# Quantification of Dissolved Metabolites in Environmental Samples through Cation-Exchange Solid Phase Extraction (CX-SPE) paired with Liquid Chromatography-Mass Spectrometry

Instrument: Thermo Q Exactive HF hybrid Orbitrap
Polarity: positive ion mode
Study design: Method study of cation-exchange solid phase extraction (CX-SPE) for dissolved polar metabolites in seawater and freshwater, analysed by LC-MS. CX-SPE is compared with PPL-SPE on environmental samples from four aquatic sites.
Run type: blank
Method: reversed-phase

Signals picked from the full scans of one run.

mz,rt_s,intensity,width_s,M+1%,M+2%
312.159,346,6.9e5,3,19,-
166.123,347,6.0e6,7,11,1
151.035,351,6.3e5,399,-,-
161.060,352,1.1e7,3,11,1
196.170,353,1.2e7,10,13,1
174.091,354,8.6e5,4,12,-
180.138,355,2.4e6,6,11,-
230.175,359,1.0e6,3,12,-
151.075,360,2.5e6,3,8,-
246.113,361,1.4e6,3,14,-
227.103,361,7.9e5,3,13,-
328.223,361,6.5e5,3,17,-
191.045,361,6.9e5,3,8,-
225.094,362,6.1e5,4,13,-
175.075,363,6.0e5,6,11,-
149.096,365,8.7e6,4,10,1
198.185,366,1.8e6,23,11,-
204.138,367,2.5e6,4,12,-
180.138,367,1.2e6,5,11,-
167.070,368,1.7e6,3,8,-
200.147,368,6.4e5,78,-,-
210.185,368,1.8e6,5,12,-
191.107,369,6.2e5,3,13,-
195.084,370,1.3e6,4,11,3
422.142,370,6.1e5,3,29,-
144.138,371,7.6e5,3,9,-
206.081,371,8.8e5,3,10,-
151.075,371,9.9e5,3,9,-
167.107,372,9.0e5,3,11,-
213.091,373,1.0e6,3,-,-
225.094,374,1.6e6,5,12,4
205.122,378,4.9e6,3,14,1
151.075,378,1.3e6,3,8,-
167.107,380,2.5e6,4,9,-
165.091,380,6.5e5,3,11,-
175.075,381,1.3e6,3,10,-
173.060,382,2.7e7,3,12,1
180.138,383,2.2e6,11,10,-
195.084,383,5.3e5,4,13,-
255.159,384,1.6e6,3,15,-
163.075,385,1.0e6,4,10,4
177.091,385,1.1e6,3,11,-
123.041,386,1.0e6,250,-,-
97.992,387,5.4e6,269,-,-
184.169,387,1.1e8,3,12,1
367.332,387,1.8e6,3,21,3
229.228,387,8.7e5,3,15,-
164.067,387,6.0e5,85,-,-
145.035,388,7.3e5,633,-,-
154.990,388,3.7e6,596,-,-
232.097,391,5.9e5,3,15,-
193.086,392,5.9e5,3,12,-
165.091,392,2.4e6,3,11,-
163.075,392,1.9e6,4,10,-
273.058,393,6.8e5,3,14,-
177.091,393,6.4e5,4,12,-
209.100,394,7.0e5,4,14,-
227.107,396,1.5e6,3,14,-
159.081,397,6.7e5,4,13,-
193.068,399,8.7e5,3,10,-
167.107,399,7.0e5,4,13,-
173.165,400,3.8e6,3,9,-
180.138,400,2.0e6,6,12,-
178.123,400,7.2e5,3,13,-
209.100,401,1.4e6,4,10,4
194.064,402,1.9e6,4,10,4
229.032,403,2.4e6,3,13,4
188.107,403,8.6e5,4,11,-
163.112,404,7.6e5,7,12,-
231.102,404,1.2e6,3,15,-
210.185,405,5.5e6,5,12,1
163.075,405,8.5e5,4,9,5
209.201,405,6.8e5,70,15,-
235.097,408,6.5e5,4,13,-
194.064,411,1.2e6,4,8,-
189.091,411,7.4e5,3,14,-
243.116,414,8.9e5,3,10,4
209.100,415,1.3e6,4,11,4
199.181,417,9.7e6,4,12,1
205.086,417,1.8e6,3,11,-
244.191,418,9.7e5,3,13,-
192.138,421,1.0e6,3,10,-
163.112,421,9.8e5,4,11,-
203.107,422,6.1e5,4,14,-
209.100,423,6.7e5,4,13,-
189.091,424,7.7e5,3,12,-
196.170,424,1.1e6,7,-,-
411.090,426,1.1e6,2,24,4
191.107,426,8.6e5,4,11,-
197.100,427,3.4e6,3,10,4
188.107,429,6.9e5,3,12,-
196.170,431,4.7e6,4,11,-
215.053,432,4.3e6,3,13,4
241.086,432,8.4e5,3,17,-
158.154,433,1.0e6,4,10,-
209.060,434,1.7e6,3,14,-
165.128,434,6.7e5,3,12,-
440.153,434,6.5e5,3,25,-
227.070,434,5.3e5,3,14,-
439.122,435,1.4e6,2,23,4
